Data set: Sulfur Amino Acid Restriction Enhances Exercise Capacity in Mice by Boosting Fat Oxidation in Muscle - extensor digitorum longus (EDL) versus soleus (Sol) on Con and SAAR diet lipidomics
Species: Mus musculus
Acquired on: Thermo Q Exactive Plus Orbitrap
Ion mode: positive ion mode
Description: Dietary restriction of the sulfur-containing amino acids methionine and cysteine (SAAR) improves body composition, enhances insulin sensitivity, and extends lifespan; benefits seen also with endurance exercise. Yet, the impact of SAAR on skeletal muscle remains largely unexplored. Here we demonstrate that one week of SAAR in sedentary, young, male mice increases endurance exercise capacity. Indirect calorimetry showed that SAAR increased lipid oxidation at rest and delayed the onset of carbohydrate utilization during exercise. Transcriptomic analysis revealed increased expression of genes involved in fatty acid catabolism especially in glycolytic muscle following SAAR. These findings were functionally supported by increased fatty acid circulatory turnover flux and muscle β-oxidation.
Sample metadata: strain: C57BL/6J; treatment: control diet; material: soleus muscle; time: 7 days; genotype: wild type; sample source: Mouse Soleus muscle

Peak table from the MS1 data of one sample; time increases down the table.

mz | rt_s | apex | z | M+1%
666.686 | 996 | 6.8e5 | 1 | 48
381.299 | 996 | 5.9e5 | - | -
856.679 | 996 | 4.4e5 | 1 | 84
840.690 | 996 | 4.2e5 | - | -
341.304 | 998 | 3.3e6 | 1 | 24
667.526 | 998 | 3.2e6 | 1 | 44
848.696 | 998 | 2.0e6 | 1 | 60
947.910 | 998 | 1.7e6 | 1 | 58
580.545 | 998 | 1.2e6 | 1 | 38
744.649 | 998 | 1.0e6 | 1 | 47
597.936 | 998 | 9.1e5 | - | -
690.603 | 998 | 8.3e5 | - | -
808.622 | 998 | 7.0e5 | 1 | 65
694.597 | 998 | 5.8e5 | - | -
772.643 | 998 | 5.3e5 | 1 | 65
565.518 | 998 | 4.4e5 | - | -
590.586 | 998 | 4.0e5 | - | -
670.576 | 998 | 4.0e5 | - | -
784.645 | 998 | 3.6e5 | - | -
531.407 | 999 | 2.8e6 | - | -
680.582 | 999 | 2.3e6 | 1 | 49
708.612 | 999 | 2.2e6 | 1 | 42
657.505 | 999 | 2.1e6 | 1 | 48
645.545 | 999 | 1.4e6 | 1 | 46
337.273 | 999 | 1.3e6 | - | -
736.646 | 999 | 1.0e6 | 1 | 56
712.587 | 999 | 7.3e5 | 1 | 49
868.723 | 999 | 6.0e5 | 1 | 70
693.577 | 999 | 5.6e5 | - | -
355.284 | 999 | 5.5e5 | - | -
717.577 | 999 | 5.0e5 | - | -
614.535 | 999 | 4.3e5 | - | -
379.284 | 999 | 3.5e5 | - | -
361.273 | 999 | 3.4e5 | - | -
508.545 | 1001 | 2.6e6 | 1 | 32
732.648 | 1001 | 4.3e5 | - | -
595.649 | 1001 | 4.0e5 | - | -
794.685 | 1002 | 1.9e6 | 1 | 52
929.763 | 1002 | 9.3e5 | - | -
819.721 | 1002 | 8.1e5 | - | -
726.566 | 1002 | 6.4e5 | - | -
567.477 | 1002 | 4.8e5 | - | -
839.696 | 1002 | 3.6e5 | - | -
806.620 | 1003 | 1.5e6 | 1 | 53
809.584 | 1003 | 1.4e6 | 1 | 40
964.781 | 1003 | 1.3e6 | 1 | 64
896.688 | 1003 | 1.3e6 | 1 | 60
831.709 | 1003 | 1.2e6 | - | -
719.515 | 1003 | 1.2e6 | 1 | 59
690.566 | 1003 | 9.0e5 | 1 | 37
384.325 | 1003 | 8.2e5 | 1 | 30
772.273 | 1003 | 8.0e5 | 1 | 74
910.704 | 1003 | 6.2e5 | 1 | 68
984.906 | 1003 | 4.6e5 | - | -
826.610 | 1003 | 4.5e5 | - | -
646.577 | 1003 | 4.4e5 | - | -
986.765 | 1003 | 4.1e5 | - | -
571.354 | 1003 | 4.1e5 | - | -
776.784 | 1003 | 4.0e5 | 1 | 67
688.587 | 1005 | 3.2e6 | 1 | 44
626.571 | 1005 | 2.6e6 | 1 | 42
820.636 | 1005 | 1.0e6 | 1 | 54
669.543 | 1005 | 7.7e5 | 1 | 46
894.739 | 1006 | 3.1e6 | 1 | 58
944.754 | 1006 | 2.4e6 | 1 | 55
634.613 | 1006 | 1.9e6 | 1 | 47
906.259 | 1006 | 1.8e6 | 1 | 75
640.551 | 1008 | 2.0e6 | 1 | 43
752.639 | 1008 | 1.1e6 | - | -
616.602 | 1008 | 7.0e5 | - | -
719.592 | 1008 | 5.2e5 | - | -
642.509 | 1008 | 4.7e5 | - | -
591.535 | 1008 | 4.2e5 | - | -
523.508 | 1008 | 3.7e5 | - | -
706.597 | 1009 | 2.3e6 | 1 | 51
762.661 | 1009 | 2.0e6 | 1 | 58
683.521 | 1009 | 1.7e6 | 1 | 54
802.631 | 1009 | 9.0e5 | 1 | 48
750.623 | 1009 | 6.5e5 | 1 | 61
468.111 | 1009 | 5.5e5 | - | -
743.593 | 1009 | 5.5e5 | 1 | 63
573.488 | 1009 | 5.1e5 | - | -
776.714 | 1009 | 4.7e5 | - | -
720.613 | 1009 | 4.3e5 | - | -
610.613 | 1009 | 3.9e5 | - | -
828.649 | 1010 | 2.5e6 | 1 | 63
842.707 | 1010 | 9.9e5 | 1 | 69
714.602 | 1010 | 4.1e5 | - | -
654.639 | 1010 | 3.5e5 | - | -
822.718 | 1010 | 3.4e5 | - | -
740.639 | 1012 | 2.6e6 | 1 | 42
874.712 | 1012 | 2.3e6 | 1 | 54
824.697 | 1012 | 2.1e6 | 1 | 51
706.742 | 1012 | 1.1e6 | 1 | 50
529.461 | 1012 | 8.1e5 | 1 | 40
580.602 | 1012 | 7.1e5 | 1 | 34
862.712 | 1012 | 4.3e5 | 1 | 56
540.535 | 1012 | 4.3e5 | - | -
776.821 | 1012 | 3.8e5 | - | -
814.713 | 1013 | 1.9e6 | 1 | 45
652.587 | 1013 | 1.9e6 | 1 | 39
778.655 | 1013 | 1.5e6 | 1 | 55
714.685 | 1013 | 6.9e5 | 1 | 51
784.763 | 1013 | 6.0e5 | 1 | 63
918.694 | 1013 | 5.5e5 | 1 | 70
697.660 | 1013 | 5.0e5 | 1 | 58
816.670 | 1013 | 5.0e5 | 1 | 60
909.716 | 1013 | 4.8e5 | - | -
647.561 | 1013 | 3.9e5 | - | -
798.780 | 1013 | 3.7e5 | - | -
870.694 | 1015 | 3.5e6 | 1 | 50
709.717 | 1015 | 1.3e6 | 1 | 47
644.595 | 1015 | 9.4e5 | 1 | 44
255.210 | 1015 | 8.5e5 | - | -
555.534 | 1015 | 7.6e5 | - | -
961.753 | 1015 | 7.0e5 | - | -
836.696 | 1015 | 6.5e5 | 1 | 52
716.582 | 1015 | 5.6e5 | 1 | 45
723.734 | 1015 | 5.3e5 | - | -
925.709 | 1015 | 4.7e5 | 1 | 62
695.702 | 1015 | 4.7e5 | - | -
537.524 | 1015 | 4.2e5 | - | -
894.695 | 1016 | 5.8e5 | 1 | 51
784.665 | 1016 | 5.1e5 | 1 | 61
597.545 | 1016 | 4.8e5 | - | -
896.711 | 1016 | 4.7e5 | 1 | 65
937.752 | 1017 | 9.0e5 | - | -
619.527 | 1017 | 8.4e5 | 1 | 34
988.780 | 1017 | 3.7e5 | 1 | 62
735.733 | 1019 | 2.4e6 | 1 | 51
313.273 | 1019 | 1.8e6 | 1 | 22
670.610 | 1019 | 1.6e6 | 1 | 50
684.612 | 1019 | 1.3e6 | - | -
264.268 | 1019 | 1.2e6 | - | -
826.713 | 1019 | 1.0e6 | - | -
804.669 | 1019 | 9.8e5 | 1 | 59
721.717 | 1019 | 9.1e5 | 1 | 51
749.749 | 1019 | 9.0e5 | 1 | 47
656.582 | 1019 | 7.8e5 | - | -
747.733 | 1019 | 7.1e5 | - | -
355.284 | 1019 | 6.8e5 | - | -
633.506 | 1019 | 4.5e5 | - | -
594.582 | 1019 | 4.2e5 | - | -
523.472 | 1019 | 3.7e5 | - | -
548.503 | 1020 | 2.1e6 | 1 | 43
698.629 | 1020 | 2.0e6 | 1 | 41
858.694 | 1020 | 1.2e6 | 1 | 51
552.571 | 1020 | 7.7e5 | 1 | 37
712.645 | 1020 | 4.7e5 | - | -
700.607 | 1020 | 4.3e5 | - | -
855.668 | 1020 | 3.8e5 | - | -
732.613 | 1022 | 1.8e6 | 1 | 56
709.536 | 1022 | 1.6e6 | 1 | 41
581.550 | 1022 | 1.5e6 | 1 | 41
788.676 | 1022 | 1.3e6 | 1 | 59
535.544 | 1022 | 1.1e6 | 1 | 41
563.539 | 1022 | 6.2e5 | - | -
407.315 | 1022 | 5.3e5 | - | -
769.608 | 1022 | 5.1e5 | 1 | 52
776.639 | 1022 | 4.6e5 | - | -
696.649 | 1022 | 4.4e5 | - | -
493.388 | 1022 | 3.9e5 | - | -
786.660 | 1023 | 3.4e6 | 1 | 54
341.304 | 1023 | 1.5e6 | 1 | 24
722.664 | 1023 | 6.3e5 | - | -
852.647 | 1023 | 5.0e5 | 1 | 61
606.618 | 1023 | 5.0e5 | - | -
339.289 | 1024 | 1.4e6 | 1 | 22
645.543 | 1024 | 1.3e6 | 1 | 34
623.561 | 1024 | 6.9e5 | - | -
763.468 | 1024 | 4.5e5 | - | -
605.550 | 1026 | 2.5e6 | 1 | 45
843.730 | 1026 | 1.3e6 | 1 | 62
632.634 | 1026 | 6.2e5 | 1 | 52
614.494 | 1026 | 4.2e5 | - | -
820.702 | 1026 | 3.5e5 | - | -
710.628 | 1027 | 3.7e6 | 1 | 46
682.598 | 1027 | 3.5e6 | 1 | 38
659.521 | 1027 | 2.8e6 | 1 | 41
738.661 | 1027 | 2.5e6 | 1 | 52
381.299 | 1027 | 1.9e6 | 1 | 26
549.487 | 1027 | 1.5e6 | 1 | 39
690.602 | 1027 | 1.5e6 | 1 | 49
726.623 | 1027 | 9.5e5 | 1 | 46
695.592 | 1027 | 9.1e5 | 1 | 38
980.277 | 1027 | 9.0e5 | 1 | 87
881.683 | 1027 | 8.2e5 | 1 | 50
566.586 | 1027 | 7.6e5 | 1 | 39
696.613 | 1027 | 6.8e5 | 1 | 46
856.722 | 1027 | 6.4e5 | 1 | 58
830.684 | 1027 | 4.5e5 | - | -
655.101 | 1027 | 4.0e5 | - | -
951.725 | 1027 | 3.8e5 | - | -
846.291 | 1027 | 3.8e5 | - | -
501.430 | 1028 | 1.6e6 | 1 | 32
549.560 | 1028 | 8.9e5 | 1 | 42
624.629 | 1028 | 8.3e5 | 1 | 38
668.654 | 1028 | 6.5e5 | 1 | 40
888.728 | 1028 | 4.9e5 | - | -
748.682 | 1028 | 3.7e5 | - | -
